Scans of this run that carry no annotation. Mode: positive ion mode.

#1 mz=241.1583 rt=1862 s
Mass  RelativeIntensity
241.1581  999
212.1192  41
200.1148  49
199.1114  432
197.0826  28
188.0773  69
182.0773  68
173.0959  29
171.0801  41
166.0047  27

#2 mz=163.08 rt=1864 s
Mass  RelativeIntensity
145.0170  133
123.0403  110
119.0016  172
105.0337  858
100.9913  122
100.0246  999
89.0601  519
82.0143  642
73.0290  208
57.0706  198

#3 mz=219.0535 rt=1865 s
Mass  RelativeIntensity
219.0538  232
209.0692  73
191.0587  999
175.0812  63
173.0482  390
165.0432  88
154.9413  58
147.0326  485
129.0222  123
103.0069  74

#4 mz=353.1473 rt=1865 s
Mass  RelativeIntensity
307.1419  45
237.0640  49
220.0567  65
219.0535  999
209.0693  17
192.0620  17
191.0586  292
173.0482  132
147.0325  29

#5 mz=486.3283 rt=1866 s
Mass  RelativeIntensity
298.2118  226
253.1905  181
227.1750  257
225.1959  72
199.1801  473
191.0587  109
189.1227  95
185.1281  549
157.1333  746
86.0968  999

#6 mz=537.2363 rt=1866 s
Mass  RelativeIntensity
431.2101  75
401.1992  77
299.0607  68
237.0640  60
233.0691  84
220.0569  57
219.0535  999
191.0587  488
173.0483  218
149.0446  54

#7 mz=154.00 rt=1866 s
Mass  RelativeIntensity
147.0326  98
145.0170  70
132.0618  58
118.0463  84
114.0438  157
105.0387  999
96.0335  250
91.0232  132
74.0687  80
73.0654  82

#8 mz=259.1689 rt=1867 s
Mass  RelativeIntensity
259.1687  46
242.1615  133
241.1581  805
219.0535  995
209.0693  54
199.1113  321
191.0586  999
173.0482  446
154.9413  46
147.0325  197

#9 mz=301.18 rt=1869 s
Mass  RelativeIntensity
301.1793  43
283.1687  57
269.0439  33
265.1581  32
243.1739  578
241.1582  105
215.1063  101
173.0958  32
154.0747  229
60.0451  999

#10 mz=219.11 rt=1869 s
Mass  RelativeIntensity
209.0692  80
192.0619  61
191.0586  999
175.0811  83
173.0482  384
165.0431  83
154.9413  67
147.0325  523
129.0221  124
103.0069  71

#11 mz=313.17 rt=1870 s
Mass  RelativeIntensity
241.1581  47
231.1375  59
216.1085  145
191.0587  56
173.0482  26
154.0747  180
150.0264  31
149.0231  430
92.0579  71
91.0546  999

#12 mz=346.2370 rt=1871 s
Mass  RelativeIntensity
346.2363  696
243.1738  71
241.1582  33
211.0214  46
191.0587  93
173.0483  42
105.0742  29
104.0708  999
86.0605  741
58.0659  46

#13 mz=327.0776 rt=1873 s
Mass  RelativeIntensity
327.0768  999
309.0999  50
251.0461  62
233.0357  153
193.0544  104
193.0469  46
191.0587  162
173.0481  63
153.0695  73
98.9844  263

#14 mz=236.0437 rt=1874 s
Mass  RelativeIntensity
219.0536  639
209.0692  64
207.0309  68
191.0586  999
189.0206  47
173.0482  376
172.9520  84
154.9413  113
147.0325  239
129.0221  47

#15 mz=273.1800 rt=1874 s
Mass  RelativeIntensity
273.1837  45
255.1698  162
238.1627  128
237.1592  999
233.0690  33
212.1640  46
194.1536  103
191.0586  76
186.1485  59
168.1380  349

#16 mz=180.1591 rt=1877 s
Mass  RelativeIntensity
163.0275  112
145.0170  75
119.0016  47
116.9860  45
116.0020  116
105.0387  81
105.0337  51
97.9916  687
89.0601  59
56.9655  999

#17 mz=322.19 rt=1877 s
Mass  RelativeIntensity
278.0805  204
249.0779  135
244.1772  162
219.0536  134
207.0311  999
203.0587  151
191.0587  138
189.0205  732
180.0076  143
157.0492  148

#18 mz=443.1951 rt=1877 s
Mass  RelativeIntensity
361.1303  60
343.1201  167
327.1103  100
310.1038  119
309.1358  39
309.1000  999
242.1658  37
191.0586  317
173.0482  116
147.0326  50

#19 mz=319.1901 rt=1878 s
Mass  RelativeIntensity
301.2153  118
301.1790  186
283.1685  162
259.1687  216
243.1737  148
242.1614  147
241.1581  999
215.1062  113
199.1113  76
189.0906  119

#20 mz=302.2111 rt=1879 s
Mass  RelativeIntensity
302.2108  733
244.1772  83
243.1739  490
241.1583  18
215.1062  21
191.0587  18
173.0958  31
154.0748  56
61.0484  18
60.0451  999

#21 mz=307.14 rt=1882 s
Mass  RelativeIntensity
307.1401  70
220.9908  54
209.0691  68
207.0309  231
192.0621  58
191.0585  999
189.0204  210
173.0481  391
154.0746  73
147.0325  204

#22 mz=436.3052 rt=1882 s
Mass  RelativeIntensity
391.0942  118
347.0677  50
303.0057  35
302.2107  28
191.0584  36
157.0832  169
149.0230  50
123.0552  151
118.0863  25
60.0451  999

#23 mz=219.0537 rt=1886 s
Mass  RelativeIntensity
219.0536  226
209.0692  90
191.0586  999
175.0811  90
173.0482  402
165.0431  103
154.9413  56
147.0325  520
129.0222  123
103.0069  62

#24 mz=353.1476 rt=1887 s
Mass  RelativeIntensity
307.1421  41
237.0641  53
220.0569  65
219.0536  999
209.0694  20
203.1428  49
192.0621  17
191.0588  300
173.0483  128
147.0327  30

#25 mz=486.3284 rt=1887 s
Mass  RelativeIntensity
309.0997  77
298.2118  234
253.1905  184
227.1749  213
199.1801  370
191.0587  81
189.1230  125
185.1281  547
157.1333  793
86.0968  999

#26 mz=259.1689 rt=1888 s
Mass  RelativeIntensity
259.1686  106
241.1580  263
219.0534  994
209.0691  54
199.1113  99
191.0585  999
189.0906  212
173.0481  432
154.9412  51
147.0325  195

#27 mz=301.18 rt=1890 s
Mass  RelativeIntensity
301.1791  77
283.1685  152
265.1581  216
243.1738  467
241.1581  91
223.1112  89
215.1062  100
197.0957  63
154.0747  381
60.0451  999

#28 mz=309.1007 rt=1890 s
Mass  RelativeIntensity
309.1001  253
245.0691  131
192.0619  102
191.0587  999
176.0954  116
173.0483  402
161.0959  143
154.0748  427
147.0326  399
59.0499  205

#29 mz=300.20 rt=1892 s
Mass  RelativeIntensity
283.1686  540
269.0437  176
265.1581  650
241.1581  321
241.1219  133
239.1424  121
223.1112  305
215.1062  287
197.0958  194
154.0747  999

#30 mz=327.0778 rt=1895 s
Mass  RelativeIntensity
327.0771  999
293.1378  144
251.0463  68
233.0358  163
203.0912  89
193.0545  86
191.0588  144
173.0482  58
153.0697  71
98.9845  273

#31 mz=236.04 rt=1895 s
Mass  RelativeIntensity
219.0537  639
209.0693  68
207.0311  81
191.0588  999
173.0483  379
172.9520  103
161.0958  73
154.9414  124
147.0326  254
146.0860  134

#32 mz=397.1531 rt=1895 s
Mass  RelativeIntensity
274.1556  59
243.1375  55
237.0640  66
220.0569  54
219.0534  999
209.0691  32
202.0983  52
191.0585  391
173.0481  151
147.0324  52

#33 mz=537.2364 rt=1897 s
Mass  RelativeIntensity
421.1529  316
403.1425  593
361.1312  255
343.1206  350
299.0612  123
233.0693  125
219.0537  999
191.0588  352
173.0483  163
149.0447  118

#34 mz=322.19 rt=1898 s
Mass  RelativeIntensity
295.1070  335
278.0806  294
261.1750  483
207.0311  999
203.0587  274
191.0969  208
190.0940  232
189.0907  176
189.0205  760
157.0491  178

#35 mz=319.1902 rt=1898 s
Mass  RelativeIntensity
301.1792  31
283.1687  49
260.1721  172
259.1688  999
249.1117  124
241.1582  55
215.1065  21
203.1064  35
190.0940  95
189.0907  808

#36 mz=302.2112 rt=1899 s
Mass  RelativeIntensity
302.2110  577
283.1688  154
266.1617  95
265.1582  155
243.1740  354
223.1115  84
215.1064  140
191.0588  95
154.0748  291
60.0451  999

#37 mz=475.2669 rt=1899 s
Mass  RelativeIntensity
342.1742  160
341.1708  999
341.0913  24
271.0259  28
217.0914  18
209.0438  45
181.0488  23
157.0832  193
151.0749  16
70.0656  15

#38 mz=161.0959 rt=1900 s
Mass  RelativeIntensity
161.0958  999
143.0853  18
142.0173  23
134.0679  52
133.0647  736
119.0856  26
119.0016  20
100.9913  31
84.9602  20
56.9655  11

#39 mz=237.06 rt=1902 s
Mass  RelativeIntensity
219.0535  636
209.0692  68
192.0621  50
191.0586  999
173.0482  389
172.9519  97
154.9413  116
147.0325  247
138.0547  52
129.0221  47

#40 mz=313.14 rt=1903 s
Mass  RelativeIntensity
271.0251  42
220.0852  40
211.0799  100
191.0587  70
190.0747  56
173.0482  32
150.0264  32
149.0231  423
92.0579  66
91.0546  999

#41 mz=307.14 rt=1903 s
Mass  RelativeIntensity
209.0692  81
207.0849  118
207.0310  271
198.0796  169
191.0586  999
189.0906  111
189.0205  180
173.0481  378
161.0957  154
147.0326  250

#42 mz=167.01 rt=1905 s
Mass  RelativeIntensity
146.0860  383
125.9862  142
120.9808  80
110.0576  145
105.0386  126
102.9705  320
97.0500  66
96.0422  62
96.0335  56
84.9601  999

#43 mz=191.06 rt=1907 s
Mass  RelativeIntensity
161.0957  226
150.0263  153
149.9305  569
149.0230  999
147.0325  163
128.0191  515
110.0088  333
108.9043  538
105.9631  218
59.0498  256

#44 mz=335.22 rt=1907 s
Mass  RelativeIntensity
283.1686  255
275.2000  999
265.1580  331
241.1582  234
220.0851  251
211.0798  562
191.0586  453
190.0746  343
189.0907  207
173.0482  200

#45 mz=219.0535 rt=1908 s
Mass  RelativeIntensity
219.0536  227
191.0587  999
179.1063  112
175.0812  90
173.0482  405
165.0431  90
161.0958  128
147.0325  495
129.0221  127
103.0069  79

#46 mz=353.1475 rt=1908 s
Mass  RelativeIntensity
307.1419  46
302.1867  18
237.0640  51
220.0568  63
219.0535  999
209.0692  17
203.1427  82
191.0587  302
173.0482  138
147.0325  28

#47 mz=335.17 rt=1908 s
Mass  RelativeIntensity
283.1685  253
275.2000  999
265.1581  325
241.1582  235
220.0852  297
211.0799  661
191.0587  528
190.0747  441
189.0907  200
173.0483  233

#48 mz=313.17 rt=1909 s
Mass  RelativeIntensity
220.0851  38
211.0799  102
191.0587  75
190.0746  56
189.0907  25
173.0482  36
150.0264  33
149.0231  433
92.0579  62
91.0546  999

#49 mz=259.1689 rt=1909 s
Mass  RelativeIntensity
259.1687  345
241.1581  170
219.0535  937
209.0692  74
203.0911  89
191.0586  999
190.0939  85
189.0906  830
173.0482  386
147.0325  201

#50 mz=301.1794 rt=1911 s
Mass  RelativeIntensity
301.1794  455
284.1720  183
283.1686  906
265.1581  527
241.1581  195
241.1218  465
223.1113  264
215.1062  999
154.0747  212
60.0451  209

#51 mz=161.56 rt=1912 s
Mass  RelativeIntensity
143.0852  23
142.0172  23
136.0460  14
134.0678  86
133.0645  999
119.0854  32
119.0015  17
100.9912  34
84.9601  16
56.9655  18

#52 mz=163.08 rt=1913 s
Mass  RelativeIntensity
134.0679  999
133.0646  250
123.0403  103
119.0016  102
105.0337  831
100.0246  914
89.0601  443
82.0143  610
73.0290  155
57.0706  170

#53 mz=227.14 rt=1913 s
Mass  RelativeIntensity
227.1426  379
205.0917  162
187.0812  388
163.9399  113
163.0275  999
145.0170  771
131.0188  159
119.0016  323
100.9913  213
56.9655  141

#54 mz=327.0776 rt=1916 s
Mass  RelativeIntensity
327.0771  999
293.1378  166
251.0465  54
233.0358  145
203.0912  239
193.0545  67
191.0588  89
175.0813  70
153.0697  71
98.9845  246

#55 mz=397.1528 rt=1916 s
Mass  RelativeIntensity
259.1686  27
237.0640  61
220.0571  61
219.0535  999
209.0691  25
192.0621  21
191.0587  368
189.0907  21
173.0482  140
147.0326  44

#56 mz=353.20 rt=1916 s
Mass  RelativeIntensity
307.1418  41
302.1868  24
237.0639  48
220.0568  76
219.0535  999
203.1426  72
191.0586  305
176.0771  21
173.0482  131
147.0325  31

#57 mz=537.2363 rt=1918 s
Mass  RelativeIntensity
421.1527  246
404.1458  81
403.1422  512
361.1310  176
343.1204  280
233.0692  64
220.0566  60
219.0535  999
191.0586  292
173.0481  106

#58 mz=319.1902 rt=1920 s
Mass  RelativeIntensity
301.1790  47
283.1685  94
260.1720  159
259.1686  999
249.1115  122
241.1582  32
215.1062  65
203.1062  42
190.0939  87
189.0906  840

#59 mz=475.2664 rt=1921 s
Mass  RelativeIntensity
351.0908  12
342.1744  173
341.1709  999
341.0938  21
271.0256  29
191.0592  12
157.0833  224
151.0751  21
110.0713  10
70.0657  13

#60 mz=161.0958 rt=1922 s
Mass  RelativeIntensity
161.0957  999
143.0853  19
142.0173  20
134.0679  54
133.0646  755
119.0855  26
119.0015  15
100.9912  35
84.9601  15
56.9655  10

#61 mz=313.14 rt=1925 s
Mass  RelativeIntensity
271.0252  43
220.0852  56
211.0800  159
191.0587  117
190.0747  70
189.0908  36
173.0482  57
149.0231  427
92.0579  62
91.0546  999

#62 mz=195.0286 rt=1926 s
Mass  RelativeIntensity
195.0284  194
191.0587  75
177.0906  36
154.0747  999
140.0591  45
132.0618  55
118.0463  44
105.0386  170
96.0334  73
89.0601  86

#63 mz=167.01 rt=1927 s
Mass  RelativeIntensity
146.0859  335
125.9861  131
124.0730  54
120.9808  67
110.0576  113
107.0857  56
105.0386  124
102.9705  289
97.0499  60
84.9601  999

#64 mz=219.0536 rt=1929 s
Mass  RelativeIntensity
219.0536  229
209.0692  77
191.0586  999
175.0812  71
173.0482  410
165.0430  87
161.0957  72
147.0325  517
129.0222  121
103.0068  62

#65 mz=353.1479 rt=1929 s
Mass  RelativeIntensity
307.1419  43
302.1869  20
237.0639  52
220.0568  69
219.0535  999
209.0692  19
203.1427  27
191.0586  310
173.0482  127
147.0325  29

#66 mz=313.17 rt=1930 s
Mass  RelativeIntensity
220.0852  50
211.0799  124
191.0587  107
190.0746  67
189.0907  35
173.0482  50
150.0264  31
149.0231  441
92.0579  68
91.0546  999

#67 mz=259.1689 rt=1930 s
Mass  RelativeIntensity
259.1687  369
241.1581  154
219.0535  925
209.0692  81
203.0912  100
191.0586  999
190.0939  91
189.0906  886
173.0482  362
147.0325  193

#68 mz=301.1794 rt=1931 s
Mass  RelativeIntensity
301.1790  348
284.1720  149
283.1686  751
265.1581  171
241.1579  137
241.1217  446
216.1095  146
215.1062  999
199.1114  139
173.0594  121

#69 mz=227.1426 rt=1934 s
Mass  RelativeIntensity
227.1425  382
209.0440  202
205.0917  167
187.0812  393
163.0275  999
149.0595  208
145.0170  764
131.0188  172
119.0016  334
100.9913  232

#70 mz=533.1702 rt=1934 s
Mass  RelativeIntensity
533.1702  92
439.1282  122
368.0728  31
367.0691  214
346.0891  158
345.0857  999
333.0857  69
277.0965  84
201.0654  168
191.0590  54

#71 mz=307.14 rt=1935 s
Mass  RelativeIntensity
259.1689  164
220.9912  85
209.0690  65
207.0311  195
192.0623  61
191.0587  999
189.0906  288
189.0205  151
173.0483  400
147.0326  233

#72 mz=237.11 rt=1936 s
Mass  RelativeIntensity
219.0535  640
209.0692  79
192.0620  63
191.0587  999
173.0482  400
172.9519  112
154.9413  148
147.0325  241
138.0547  99
129.0222  50

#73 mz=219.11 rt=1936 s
Mass  RelativeIntensity
209.0693  80
192.0620  59
191.0588  999
175.0813  73
173.0483  360
165.0432  99
154.9414  65
147.0326  503
129.0222  103
103.0069  71

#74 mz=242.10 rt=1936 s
Mass  RelativeIntensity
215.0252  108
199.1113  236
198.0903  83
197.0148  115
191.0586  97
173.0957  126
171.0800  195
166.0046  176
154.0747  999
105.0386  97

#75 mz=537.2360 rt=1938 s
Mass  RelativeIntensity
443.2096  98
421.1525  122
403.1422  219
385.1314  64
361.1307  76
343.1200  116
237.0641  61
219.0536  999
191.0587  251
173.0482  90

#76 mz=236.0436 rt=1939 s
Mass  RelativeIntensity
219.0536  635
217.0888  125
209.0692  73
195.0285  103
191.0587  999
189.0941  75
173.0482  395
172.9519  106
154.9413  132
147.0325  258

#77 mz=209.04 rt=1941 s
Mass  RelativeIntensity
191.0587  92
161.0958  69
147.0326  51
143.9966  112
125.9862  438
120.9809  66
120.0808  65
105.0387  47
102.9705  281
84.9601  999

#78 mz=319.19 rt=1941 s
Mass  RelativeIntensity
301.1791  175
283.1686  400
260.1721  160
259.1688  999
249.1117  130
241.1581  92
241.1218  151
215.1063  299
195.0285  201
189.0907  821

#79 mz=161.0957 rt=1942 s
Mass  RelativeIntensity
161.0957  999
142.0173  198
140.0591  33
134.0679  50
133.0646  739
119.0016  218
100.9912  168
84.9601  100
57.0706  55
56.9655  42

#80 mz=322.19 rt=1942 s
Mass  RelativeIntensity
295.1071  999
278.0805  430
261.1751  204
251.0698  180
250.0858  421
223.0749  148
207.0311  735
191.0587  163
189.0205  597
157.0492  141

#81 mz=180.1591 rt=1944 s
Mass  RelativeIntensity
163.0275  56
161.0957  94
140.0590  52
121.1011  43
119.0855  56
116.0019  121
97.9916  703
89.0601  44
59.0499  59
56.9655  999

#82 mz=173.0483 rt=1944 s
Mass  RelativeIntensity
154.0747  999
140.0592  87
132.0617  130
132.0035  111
129.0098  98
118.0463  110
109.1013  189
105.0387  636
96.0335  248
67.0549  80

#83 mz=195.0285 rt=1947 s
Mass  RelativeIntensity
195.0284  314
191.0586  75
173.0482  32
154.0746  999
140.0591  47
132.0617  55
118.0462  48
105.0386  183
96.0334  74
89.0601  70

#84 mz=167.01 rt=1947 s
Mass  RelativeIntensity
146.0859  373
125.9861  137
120.9808  61
110.0576  120
105.0386  134
102.9705  283
97.0499  57
96.0421  59
96.0334  59
84.9601  999

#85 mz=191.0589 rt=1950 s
Mass  RelativeIntensity
150.0264  146
149.9525  107
149.9305  559
149.0231  999
147.0326  84
128.0191  491
110.0088  315
108.9044  551
105.9632  169
59.0499  205

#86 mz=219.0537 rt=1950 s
Mass  RelativeIntensity
219.0535  224
209.0691  81
191.0586  999
175.0811  78
173.0481  391
165.0431  93
147.0325  489
129.0221  125
103.0068  67
84.9965  53

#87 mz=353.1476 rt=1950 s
Mass  RelativeIntensity
307.1418  43
237.0638  47
220.0566  65
219.0533  999
209.0691  18
192.0619  16
191.0585  294
173.0481  130
147.0325  30

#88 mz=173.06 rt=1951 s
Mass  RelativeIntensity
154.0747  999
141.0669  48
140.0591  87
132.0617  110
132.0034  46
118.0463  91
114.0438  63
109.1013  82
105.0386  535
96.0335  215

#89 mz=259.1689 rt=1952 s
Mass  RelativeIntensity
259.1686  58
241.1580  101
237.0639  44
219.0534  998
209.0692  57
191.0585  999
189.0906  109
173.0481  433
154.9412  45
147.0325  203

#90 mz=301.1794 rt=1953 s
Mass  RelativeIntensity
301.1790  408
284.1719  157
283.1686  890
265.1581  118
241.1581  329
241.1218  494
227.1061  133
216.1095  153
215.1062  999
199.1113  171

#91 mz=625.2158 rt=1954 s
Mass  RelativeIntensity
473.1100  35
368.0726  103
367.0689  999
341.0895  119
323.0794  50
294.0950  41
293.0914  252
199.0499  229
191.0587  106
173.0481  42

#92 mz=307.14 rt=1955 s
Mass  RelativeIntensity
307.1411  62
211.1475  79
209.0691  73
207.0309  243
192.0619  65
191.0586  999
189.0907  65
189.0204  152
173.0481  372
147.0325  239

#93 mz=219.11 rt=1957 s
Mass  RelativeIntensity
209.0691  79
192.0618  56
191.0585  999
175.0810  73
173.0481  391
165.0430  85
154.9412  57
147.0324  528
129.0221  125
103.0068  75

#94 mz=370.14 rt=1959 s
Mass  RelativeIntensity
285.0088  111
271.0251  42
268.9774  46
254.0540  136
237.0472  55
236.0435  999
191.0586  252
173.0481  105
91.0576  65
73.0473  140

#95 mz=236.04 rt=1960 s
Mass  RelativeIntensity
219.0535  657
209.0693  70
207.0310  64
195.0285  93
191.0586  999
189.0202  48
173.0482  395
172.9519  82
154.9413  93
147.0325  250

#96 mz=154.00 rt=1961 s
Mass  RelativeIntensity
147.0325  93
145.0169  73
140.0591  68
118.0463  85
114.0438  174
105.0386  999
96.0334  250
91.0231  114
74.0687  72
73.0653  78

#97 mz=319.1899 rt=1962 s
Mass  RelativeIntensity
301.1790  196
283.1684  464
260.1718  155
259.1685  999
249.1114  155
241.1579  371
241.1216  158
215.1060  286
195.0283  770
189.0904  861

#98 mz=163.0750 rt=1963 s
Mass  RelativeIntensity
163.0750  498
145.0170  106
123.0402  113
119.0016  116
105.0337  814
100.0246  999
89.0601  480
82.0143  640
73.0290  177
57.0706  193

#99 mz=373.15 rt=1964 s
Mass  RelativeIntensity
373.1519  152
305.0384  69
287.0280  103
287.0097  55
275.0793  144
258.0724  86
257.0689  999
239.0584  463
191.0586  65
73.0473  68

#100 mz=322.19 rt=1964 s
Mass  RelativeIntensity
278.0806  251
257.0691  144
249.0778  174
207.0310  999
203.0588  197
191.0587  253
189.0205  749
180.0076  127
157.0492  155
154.0747  122

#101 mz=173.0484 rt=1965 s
Mass  RelativeIntensity
154.0747  999
140.0591  77
132.0617  110
132.0034  88
129.0098  77
118.0463  93
109.1013  187
105.0386  591
96.0334  191
67.0548  91

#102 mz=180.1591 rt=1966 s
Mass  RelativeIntensity
163.0275  41
145.0170  33
140.0591  54
121.1012  36
116.0020  112
105.0386  35
105.0337  31
97.9916  709
89.0601  44
56.9655  999

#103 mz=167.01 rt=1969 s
Mass  RelativeIntensity
146.0860  449
125.9862  132
124.0731  75
120.9808  74
110.0576  150
105.0387  158
102.9705  320
97.0500  75
96.0422  69
84.9601  999

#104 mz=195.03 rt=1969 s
Mass  RelativeIntensity
195.0284  136
191.0586  71
173.0481  31
154.0746  999
140.0590  44
132.0617  60
118.0462  38
105.0386  166
96.0334  77
89.0601  60

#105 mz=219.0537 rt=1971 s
Mass  RelativeIntensity
219.0536  211
209.0694  89
191.0587  999
175.0810  90
173.0482  361
165.0432  83
154.9414  57
147.0326  500
129.0221  134
103.0069  80

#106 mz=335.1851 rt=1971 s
Mass  RelativeIntensity
318.1773  175
317.1738  999
299.1633  98
284.1765  72
275.1999  63
275.1635  97
258.1566  92
257.1530  534
241.1581  310
191.0587  120

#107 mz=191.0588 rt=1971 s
Mass  RelativeIntensity
150.0264  162
149.9524  117
149.9305  607
149.0231  999
147.0325  104
128.0191  606
110.0088  378
108.9044  602
105.9631  186
59.0499  235

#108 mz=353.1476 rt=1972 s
Mass  RelativeIntensity
307.1418  45
237.0639  60
220.0567  67
219.0534  999
209.0692  19
192.0619  18
191.0586  308
173.0481  121
147.0325  29

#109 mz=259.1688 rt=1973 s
Mass  RelativeIntensity
259.1688  50
241.1581  260
219.0535  963
209.0692  59
199.1113  107
191.0586  999
189.0907  95
173.0482  416
147.0326  203
129.0222  47

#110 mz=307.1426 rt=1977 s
Mass  RelativeIntensity
279.1118  95
247.1319  79
243.0887  66
207.0311  207
192.0619  65
191.0586  999
189.0204  159
173.0482  411
154.0746  81
147.0326  196

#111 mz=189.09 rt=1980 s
Mass  RelativeIntensity
189.0906  184
168.0903  51
149.0230  999
148.0502  59
147.9308  493
147.0843  51
147.0499  172
121.9661  62
106.9047  480
103.9558  76

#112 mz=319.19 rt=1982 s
Mass  RelativeIntensity
301.1793  136
283.1689  180
260.1721  166
259.1688  999
249.1117  304
242.1616  99
241.1582  603
215.1063  110
190.0940  88
189.0907  884

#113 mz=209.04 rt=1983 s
Mass  RelativeIntensity
191.0587  82
177.0668  84
163.0750  54
143.9966  108
126.9895  40
125.9862  466
120.9808  84
105.0386  74
102.9705  324
84.9601  999

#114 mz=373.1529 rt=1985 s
Mass  RelativeIntensity
373.1524  185
305.0388  23
287.0281  28
280.0850  38
275.0794  150
258.0724  96
257.0690  999
240.0619  41
239.0585  498
209.0440  73

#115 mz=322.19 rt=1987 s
Mass  RelativeIntensity
257.0689  734
243.1744  275
241.1581  239
239.0585  382
207.0310  999
203.0587  226
191.0587  419
189.0907  244
189.0204  739
157.0492  224

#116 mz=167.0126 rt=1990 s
Mass  RelativeIntensity
146.0860  446
125.9862  139
124.0731  74
120.9808  70
110.0576  155
105.0386  152
102.9705  318
97.0499  70
96.0421  76
84.9601  999

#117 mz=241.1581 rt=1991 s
Mass  RelativeIntensity
241.1580  999
212.1190  38
200.1145  43
199.1113  397
197.0824  91
188.0771  111
185.0958  26
173.0958  29
171.0800  63
166.0046  31

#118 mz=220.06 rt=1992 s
Mass  RelativeIntensity
197.0826  109
192.0620  163
191.0587  999
188.0772  208
175.0812  144
173.0482  409
154.0747  254
147.0326  583
129.0222  127
103.0069  118

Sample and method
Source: Aspergillus wentii
Mass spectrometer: Q Exactive
Data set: FAC-MS A terreus
Repository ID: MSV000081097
